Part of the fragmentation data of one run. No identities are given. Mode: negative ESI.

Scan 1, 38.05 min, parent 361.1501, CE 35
343.2148 / 100
199.1193 / 21
183.1218 / 16
223.1455 / 14
281.1679 / 12
181.0809 / 9
241.0260 / 8
179.0866 / 5
137.1165 / 4
138.9422 / 3

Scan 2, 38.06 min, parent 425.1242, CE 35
379.1788 / 100
259.1601 / 15
406.9791 / 6
361.1906 / 6
381.1434 / 5
329.2970 / 3
405.3361 / 3
220.9487 / 3
241.0285 / 3
349.3969 / 2

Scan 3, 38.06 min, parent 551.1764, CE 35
390.2060 / 100
389.1427 / 41
342.2758 / 17
193.0231 / 8
341.2105 / 7
194.0527 / 6
472.2634 / 3
195.0941 / 2

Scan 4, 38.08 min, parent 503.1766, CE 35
341.2075 / 100
343.1604 / 25
221.1295 / 24
359.3196 / 21
459.3665 / 14
179.0787 / 11
160.9946 / 10
262.9388 / 10
413.2425 / 9
458.5515 / 6

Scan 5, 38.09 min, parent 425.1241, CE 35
379.2680 / 100
259.1066 / 16
361.2061 / 7
381.2117 / 3
405.4074 / 3

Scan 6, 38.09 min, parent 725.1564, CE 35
519.2136 / 100
681.1982 / 39
561.2137 / 12
603.1083 / 5
585.1545 / 4
477.2952 / 3

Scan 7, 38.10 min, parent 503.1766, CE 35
341.1794 / 100
343.2084 / 31
359.1964 / 23
342.1982 / 18
221.0167 / 15
161.0790 / 15
179.0456 / 10
413.3116 / 6
262.8828 / 5
485.3198 / 5

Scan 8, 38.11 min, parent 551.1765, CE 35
390.1137 / 100
389.1337 / 46
342.2727 / 20
193.1258 / 14
341.2578 / 11
194.1903 / 6
196.0699 / 3
195.2142 / 2

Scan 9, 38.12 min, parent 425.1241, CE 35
379.1793 / 100
259.0906 / 17
361.2756 / 5
381.1000 / 3
407.4142 / 3

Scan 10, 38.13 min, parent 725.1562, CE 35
519.2491 / 100
681.3203 / 33
561.1650 / 11
603.0754 / 5
585.1478 / 4
680.5923 / 4

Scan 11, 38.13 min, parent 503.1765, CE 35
341.1846 / 100
343.2500 / 36
359.1825 / 35
221.1327 / 27
342.3850 / 17
161.1019 / 15
179.0113 / 12
413.1881 / 9
344.3371 / 6
485.2430 / 6

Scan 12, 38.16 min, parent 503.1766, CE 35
341.1890 / 100
343.2130 / 28
359.1903 / 24
221.0855 / 20
342.2037 / 20
161.0254 / 14
178.9965 / 12
413.2521 / 9
383.2538 / 6
360.3041 / 6

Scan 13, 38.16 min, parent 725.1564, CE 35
519.2154 / 100
681.3499 / 33
561.1645 / 10
603.1785 / 5
585.1937 / 5
680.6257 / 5

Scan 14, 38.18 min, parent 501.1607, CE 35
457.1896 / 100
445.3242 / 55
287.1693 / 51
483.4454 / 34
458.2664 / 26
439.3531 / 25
383.2825 / 20
192.9198 / 18
262.9616 / 16
465.2109 / 16

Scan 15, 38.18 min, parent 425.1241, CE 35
380.1631 / 100
241.2048 / 33
390.2248 / 20
379.3239 / 19
337.3518 / 15
352.2192 / 15
383.4272 / 13
241.9959 / 11
338.3920 / 11
328.0792 / 9

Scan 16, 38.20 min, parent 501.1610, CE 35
457.3437 / 100
287.2233 / 87
445.3075 / 86
483.5019 / 45
458.3151 / 45
465.3673 / 40
401.2849 / 33
440.2262 / 17
262.7075 / 17
383.4362 / 16

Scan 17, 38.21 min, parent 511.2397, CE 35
465.3179 / 100
379.2836 / 16
493.4039 / 2
361.3274 / 2

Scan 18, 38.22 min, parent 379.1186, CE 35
259.0929 / 100

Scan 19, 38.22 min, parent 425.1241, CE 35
380.3040 / 100
355.1390 / 17
241.0340 / 16
409.3862 / 15
408.2331 / 14
379.1816 / 12
260.0712 / 11
280.1886 / 11
354.3586 / 10
351.6638 / 9

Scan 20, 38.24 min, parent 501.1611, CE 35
457.2225 / 100
287.3488 / 45
445.3230 / 44
221.0956 / 39
483.2387 / 37
178.9921 / 25
262.8889 / 21
177.1027 / 20
383.3135 / 19
441.2969 / 16

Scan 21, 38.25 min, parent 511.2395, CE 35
465.3234 / 100
379.4003 / 26
493.3513 / 5
361.3676 / 2

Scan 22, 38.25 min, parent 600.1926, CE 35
554.1149 / 100
555.4639 / 55
582.4152 / 37
556.3512 / 27
581.2589 / 22
394.9993 / 16
514.0081 / 16
499.2349 / 13
526.5707 / 12
423.2719 / 12

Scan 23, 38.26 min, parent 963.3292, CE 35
801.0914 / 100
778.1104 / 66
687.3833 / 48
945.4998 / 44
864.7187 / 33
621.1597 / 33
618.3552 / 27
927.4310 / 27
527.3566 / 26
495.2106 / 25

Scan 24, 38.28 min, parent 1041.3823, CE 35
997.2849 / 100
562.2574 / 46
308.8009 / 38
1014.5480 / 36
651.3730 / 27
765.3654 / 24
1023.6477 / 15
536.4100 / 14
606.3780 / 13
925.5099 / 11

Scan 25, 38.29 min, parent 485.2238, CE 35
439.2894 / 100
405.2229 / 4
275.2105 / 2
257.0728 / 2
467.2969 / 2

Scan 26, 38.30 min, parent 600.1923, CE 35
554.2789 / 100
556.2996 / 71
555.4308 / 58
581.2579 / 55
563.3615 / 52
582.4853 / 39
424.3228 / 31
423.1816 / 30
514.1200 / 17
564.3138 / 16

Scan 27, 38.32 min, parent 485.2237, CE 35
439.3132 / 100
309.1245 / 3
180.9481 / 2
274.9500 / 2
404.8285 / 2

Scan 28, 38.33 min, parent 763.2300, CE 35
719.2608 / 100
563.1795 / 4
745.2850 / 2
503.3182 / 2

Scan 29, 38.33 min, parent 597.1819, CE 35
551.2949 / 100
465.1992 / 96
579.3445 / 83
511.2249 / 75
559.1944 / 64
495.5278 / 52
553.4594 / 47
517.4622 / 45
552.4636 / 43
588.5666 / 42

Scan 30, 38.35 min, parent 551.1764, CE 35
389.0949 / 100
193.0603 / 28
341.1998 / 16
194.9891 / 6

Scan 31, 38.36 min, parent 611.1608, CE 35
567.2123 / 100
579.2823 / 96
593.2678 / 44
425.2549 / 43
443.1794 / 31
461.2644 / 31
399.2568 / 14
449.4326 / 6
255.1238 / 6
263.0889 / 4

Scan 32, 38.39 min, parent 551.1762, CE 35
389.1630 / 100
193.0196 / 45
341.2939 / 15
195.0308 / 6
177.9790 / 2
489.1556 / 2
413.2805 / 2

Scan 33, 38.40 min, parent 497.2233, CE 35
453.2453 / 100
437.3292 / 32
321.2153 / 26
479.2977 / 24
411.3420 / 16
175.1081 / 9
365.3324 / 9
451.2699 / 8
478.5538 / 5
379.2973 / 5

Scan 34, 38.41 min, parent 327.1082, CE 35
146.9923 / 100
165.0587 / 13
118.9819 / 7
112.9992 / 5
103.0693 / 5
100.9212 / 4
142.9827 / 4
283.1905 / 3
309.1044 / 2

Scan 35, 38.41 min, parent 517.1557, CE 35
473.2934 / 100
337.1799 / 44
193.0796 / 33
499.3346 / 24
355.1129 / 18
214.9485 / 10
179.0258 / 10
235.1417 / 8
174.9610 / 7
429.4405 / 5

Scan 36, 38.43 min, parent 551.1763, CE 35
389.1503 / 100
192.9931 / 63
341.1374 / 12
195.0647 / 10
178.0707 / 4
413.2409 / 3
327.1841 / 3
164.9927 / 2
345.1942 / 2

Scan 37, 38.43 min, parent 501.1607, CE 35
341.1878 / 100
221.0242 / 25
359.2720 / 24
160.9961 / 20
343.2922 / 17
179.0779 / 15
484.3405 / 9
457.0728 / 9
383.3242 / 8
382.1394 / 7

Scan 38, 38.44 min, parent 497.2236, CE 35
453.3195 / 100
437.2934 / 34
321.3176 / 33
479.2892 / 28
461.2575 / 10
365.3907 / 8
161.0362 / 8
174.9752 / 8
379.2506 / 8
397.2805 / 7

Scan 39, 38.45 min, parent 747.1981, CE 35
703.2772 / 100

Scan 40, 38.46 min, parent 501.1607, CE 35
341.2994 / 100
221.1101 / 36
359.2543 / 36
343.2362 / 35
178.9727 / 31
161.0402 / 21
263.0167 / 20
457.2737 / 18
263.9750 / 18
382.1959 / 15

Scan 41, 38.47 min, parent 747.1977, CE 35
703.3276 / 100
525.3060 / 3

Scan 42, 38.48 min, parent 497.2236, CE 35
453.2867 / 100
321.2198 / 54
437.2935 / 36
479.3094 / 32
175.0885 / 19
411.3206 / 15
157.0634 / 10
160.9645 / 10
461.2445 / 9
379.1447 / 7

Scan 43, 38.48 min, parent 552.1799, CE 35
390.1240 / 100
192.9756 / 59
389.1281 / 58
194.0753 / 29
195.0927 / 10
342.2883 / 7
196.1551 / 6
177.9301 / 4
372.2076 / 3
345.3241 / 3

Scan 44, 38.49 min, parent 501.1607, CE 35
262.8604 / 100
178.9853 / 100
221.1098 / 79
381.1765 / 51
177.0626 / 44
201.0445 / 29
159.0410 / 26
160.9860 / 21
243.1433 / 19
218.9929 / 19

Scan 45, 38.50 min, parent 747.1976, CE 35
703.2849 / 100
525.2457 / 3

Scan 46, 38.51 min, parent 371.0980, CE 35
249.0850 / 100
231.1703 / 9
353.2104 / 8
121.0017 / 4
113.0296 / 3

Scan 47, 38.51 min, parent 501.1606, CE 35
262.8551 / 100
178.9597 / 81
221.0445 / 69
381.2432 / 47
176.9966 / 32
201.0447 / 31
159.0481 / 28
339.1156 / 24
242.9673 / 20
483.3311 / 17

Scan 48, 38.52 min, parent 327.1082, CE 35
146.9483 / 100
165.0978 / 16
118.9680 / 6
103.0272 / 6
142.9797 / 5
112.9616 / 4
100.9620 / 4
282.9445 / 3
178.9117 / 2
130.9700 / 2

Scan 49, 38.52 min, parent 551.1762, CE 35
390.1823 / 100
193.0241 / 73
389.1346 / 54
194.0263 / 33
195.1161 / 13
196.1302 / 6
342.3024 / 5
413.4405 / 4
178.0341 / 3
165.0475 / 3

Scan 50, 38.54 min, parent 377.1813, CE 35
331.1838 / 100
249.2142 / 23
341.2856 / 14
358.9566 / 11
317.2756 / 7
243.0498 / 5
333.0376 / 5
347.0736 / 4
328.9567 / 4
215.1859 / 3

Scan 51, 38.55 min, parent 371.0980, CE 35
249.0501 / 100
231.1193 / 8
353.2078 / 6
121.0076 / 4
112.9661 / 3

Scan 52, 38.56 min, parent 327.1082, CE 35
147.0183 / 100
164.9967 / 14
100.9654 / 6
118.9482 / 4
103.0155 / 4
112.9673 / 4
143.0789 / 3
283.0449 / 3
178.9913 / 2

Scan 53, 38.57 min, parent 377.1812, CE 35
331.2893 / 100
333.1320 / 18
359.0896 / 18
243.2904 / 8
318.2632 / 5
362.0517 / 5
295.2240 / 5
241.2152 / 4
248.9558 / 4
215.1606 / 4

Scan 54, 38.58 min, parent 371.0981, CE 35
249.0672 / 100
231.0233 / 8
353.1966 / 5
121.0090 / 4
112.9461 / 2

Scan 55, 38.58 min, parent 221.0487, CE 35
120.8990 / 100

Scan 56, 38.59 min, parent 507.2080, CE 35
461.2976 / 100
489.2383 / 46
447.3121 / 18
345.2278 / 17
463.1704 / 14
335.2575 / 12
417.2666 / 12
175.0157 / 10
427.2372 / 9
389.2312 / 7

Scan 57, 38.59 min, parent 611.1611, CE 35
579.2493 / 100
567.2585 / 79
425.2376 / 48
580.2990 / 43
593.2281 / 39
461.1821 / 26
568.2621 / 21
443.2683 / 18
399.2406 / 14
594.2724 / 11

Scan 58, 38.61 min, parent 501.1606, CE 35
179.0435 / 100
262.8871 / 100
221.0906 / 84
381.2722 / 58
177.0551 / 46
201.1122 / 45
159.0513 / 35
243.1382 / 32
160.9677 / 30
457.2858 / 30

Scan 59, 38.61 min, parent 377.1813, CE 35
331.1645 / 100
333.2167 / 15
359.2470 / 11
341.3517 / 6
197.0008 / 5
215.0860 / 3
160.9528 / 3
315.2097 / 3
347.1934 / 3
257.2614 / 2

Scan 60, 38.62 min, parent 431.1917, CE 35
179.0154 / 100
224.8793 / 43
269.1251 / 14
387.1946 / 12
160.8942 / 10
143.0272 / 9
343.1074 / 7
130.8958 / 7
413.2088 / 7
385.1270 / 6

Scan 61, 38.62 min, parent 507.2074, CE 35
461.3429 / 100
489.4263 / 24
447.4062 / 18
345.3090 / 13
335.0477 / 12
471.4416 / 8
417.2851 / 7
157.1315 / 6
488.5151 / 6
463.3208 / 6

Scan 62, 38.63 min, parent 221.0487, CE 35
120.8718 / 100

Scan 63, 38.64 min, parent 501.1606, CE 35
178.9331 / 100
176.9903 / 74
263.0320 / 70
221.0577 / 65
381.2160 / 47
201.0868 / 46
243.1241 / 36
159.0462 / 28
457.1842 / 27
160.8702 / 21

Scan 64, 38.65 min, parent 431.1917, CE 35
178.9318 / 100
224.9900 / 32
387.2077 / 15
269.0213 / 11
142.8914 / 10
385.2466 / 7
160.9026 / 6
386.2655 / 3
265.2081 / 2
223.1417 / 2

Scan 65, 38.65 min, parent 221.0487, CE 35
120.8497 / 100

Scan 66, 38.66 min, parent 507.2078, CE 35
461.3474 / 100
489.2495 / 37
447.3723 / 24
345.3138 / 14
335.2383 / 10
463.0394 / 7
417.1711 / 6
471.2935 / 6
174.9957 / 5
173.0268 / 4

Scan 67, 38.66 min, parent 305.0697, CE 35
225.0860 / 100
96.9056 / 52
287.1353 / 4
259.1311 / 3
216.9706 / 2
243.2596 / 2
205.0137 / 2
261.2014 / 2

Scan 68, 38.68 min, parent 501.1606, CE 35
262.9257 / 100
178.9903 / 68
381.1980 / 53
221.0762 / 50
201.0016 / 36
177.0115 / 35
457.3055 / 32
339.1299 / 29
159.0461 / 24
243.1618 / 23

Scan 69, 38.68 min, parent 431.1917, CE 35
178.9666 / 100
225.0241 / 30
385.2464 / 13
143.0289 / 7
160.9051 / 7
387.2246 / 5
269.1863 / 5
386.4169 / 4
343.2001 / 2
131.1220 / 2

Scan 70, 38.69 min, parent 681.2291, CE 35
413.2184 / 100
637.1025 / 5
519.1788 / 4
635.1358 / 3
267.2257 / 2

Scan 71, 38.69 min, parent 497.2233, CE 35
455.2965 / 100
439.2245 / 78
481.3582 / 60
457.3107 / 48
454.2745 / 36
453.3993 / 30
323.2153 / 25
437.3548 / 24
411.3059 / 16
174.9543 / 16

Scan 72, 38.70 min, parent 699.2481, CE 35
361.2159 / 100
347.2133 / 26
681.3439 / 12
667.2507 / 6
509.1440 / 4
337.1372 / 4
680.6697 / 3
637.2413 / 3
346.2434 / 3
298.2026 / 2

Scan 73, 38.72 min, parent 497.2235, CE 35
454.2431 / 100
455.2695 / 98
439.3329 / 81
481.3638 / 78
457.2693 / 78
453.2227 / 41
174.9199 / 39
437.3334 / 38
323.2165 / 31
157.0867 / 26

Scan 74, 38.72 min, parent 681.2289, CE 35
413.2618 / 100
519.2471 / 4
637.2022 / 3

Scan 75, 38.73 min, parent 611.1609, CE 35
579.2242 / 100
567.2540 / 64
461.2648 / 52
425.1897 / 51
593.3513 / 46
399.2086 / 19
443.0910 / 17
435.3974 / 14
263.1420 / 10
592.2228 / 9

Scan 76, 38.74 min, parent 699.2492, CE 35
361.3113 / 100
347.2379 / 28
681.4207 / 11
667.3905 / 7
655.2905 / 5
491.4024 / 4
337.1524 / 4
637.2598 / 4
577.3007 / 4
523.2667 / 2

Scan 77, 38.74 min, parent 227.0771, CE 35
181.0418 / 100
183.1257 / 3
209.1651 / 2

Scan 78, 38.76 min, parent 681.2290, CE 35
413.1766 / 100
519.3119 / 5
414.2469 / 2

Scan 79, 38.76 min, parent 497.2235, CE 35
457.2877 / 100
455.2828 / 71
439.3406 / 69
454.2450 / 47
481.3124 / 46
453.2049 / 25
480.4874 / 25
175.0058 / 20
163.0308 / 15
323.3190 / 14

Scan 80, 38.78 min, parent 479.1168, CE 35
433.2361 / 100
435.3293 / 9
461.2638 / 8
317.3142 / 6
339.2700 / 6
299.3632 / 4
391.1319 / 4
419.2810 / 3
347.2849 / 3
343.3593 / 3

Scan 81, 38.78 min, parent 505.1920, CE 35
487.3754 / 100
425.3261 / 96
445.2533 / 48
461.4168 / 42
485.2555 / 30
329.2713 / 21
469.2472 / 18
459.2723 / 18
496.2214 / 18
343.3084 / 17

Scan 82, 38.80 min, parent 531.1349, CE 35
487.3679 / 100
485.1783 / 11
355.2254 / 9
409.3987 / 5
513.3398 / 4
401.0633 / 3
443.2615 / 3
439.1964 / 2

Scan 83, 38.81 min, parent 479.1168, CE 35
433.3363 / 100
339.1650 / 7
347.2073 / 6
391.1411 / 6
299.2749 / 4
435.3156 / 4
359.4227 / 4
461.4487 / 4
317.2077 / 4
346.2285 / 3

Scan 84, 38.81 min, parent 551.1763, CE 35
389.1900 / 100
193.0145 / 71
533.2064 / 12
195.0946 / 10
341.1357 / 8
513.2265 / 4
413.1967 / 4
471.4324 / 3
371.1699 / 3
507.4324 / 3

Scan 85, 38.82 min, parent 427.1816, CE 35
381.2374 / 100
241.0862 / 6
347.3047 / 3
243.0302 / 2
257.1775 / 2

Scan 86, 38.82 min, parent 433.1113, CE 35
138.9055 / 100
386.1776 / 7
293.1538 / 7
178.9900 / 6
300.9005 / 5
387.1646 / 5
191.0750 / 3
180.0710 / 3
415.1497 / 3
225.0799 / 2

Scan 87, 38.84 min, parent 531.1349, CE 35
487.2344 / 100
513.3152 / 4
485.2330 / 2
255.1650 / 2

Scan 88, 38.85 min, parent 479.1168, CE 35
433.2523 / 100
347.2871 / 6
435.1112 / 5
339.3764 / 4
389.2132 / 4
346.2559 / 4
461.1675 / 4
411.3042 / 4
391.2660 / 3
299.2175 / 2

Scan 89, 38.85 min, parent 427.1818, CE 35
381.3144 / 100
241.0158 / 7

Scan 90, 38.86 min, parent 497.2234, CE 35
453.2265 / 100
479.3989 / 23
365.2993 / 16
321.3235 / 14
437.2315 / 11
461.3304 / 10
451.3318 / 7
411.2433 / 6
174.9729 / 5
345.1024 / 4

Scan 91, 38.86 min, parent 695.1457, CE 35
651.3383 / 100
607.3848 / 52
519.4279 / 48
650.4185 / 35
677.4449 / 19
533.2305 / 19
511.2505 / 19
632.9345 / 18
676.6336 / 16
609.2047 / 13

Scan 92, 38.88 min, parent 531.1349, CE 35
487.2180 / 100
355.1987 / 3

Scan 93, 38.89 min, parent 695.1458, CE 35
651.3118 / 100
650.6387 / 46
649.2018 / 27
685.8870 / 26
531.5251 / 22
676.4983 / 20
561.3735 / 18
511.8317 / 15
587.6498 / 15
518.7822 / 15

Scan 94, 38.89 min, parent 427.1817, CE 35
381.2661 / 100
240.9612 / 4

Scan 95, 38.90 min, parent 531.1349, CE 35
488.2426 / 100
486.2402 / 4
513.6741 / 2

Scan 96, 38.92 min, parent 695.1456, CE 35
651.3514 / 100
677.0495 / 39
519.4654 / 35
650.3212 / 19
575.2553 / 17
659.6844 / 16
672.4182 / 13
417.1900 / 12
633.5413 / 12
591.2503 / 11

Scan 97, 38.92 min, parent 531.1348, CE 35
488.1649 / 100
486.1301 / 5
488.9805 / 2

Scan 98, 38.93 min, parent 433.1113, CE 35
138.8866 / 100
386.3578 / 6
387.2596 / 5
293.1272 / 4
415.1591 / 4
191.0503 / 3
300.9594 / 2

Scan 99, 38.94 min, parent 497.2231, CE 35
453.2939 / 100
479.2961 / 28
451.3712 / 25
365.2274 / 19
321.3079 / 16
437.3456 / 15
461.2387 / 13
433.2957 / 13
411.1733 / 11
345.1267 / 7

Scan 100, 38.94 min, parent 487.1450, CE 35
383.2215 / 100
427.2595 / 33
469.1703 / 29
197.1545 / 15
401.2692 / 15
269.0940 / 15
175.0710 / 7
195.0153 / 7
357.0384 / 7
445.3952 / 6

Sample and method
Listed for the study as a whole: Petroselinum crispum, blank sample
Instrument: LTQ-FT (Thermo Fisher Scientific)
This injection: tissue: root; treatment: cultivation shelf grown, 15N labeled; cultivar: Paramount; organism: Petroselinum crispum
Title: LC-MS analysis of parsley
Repository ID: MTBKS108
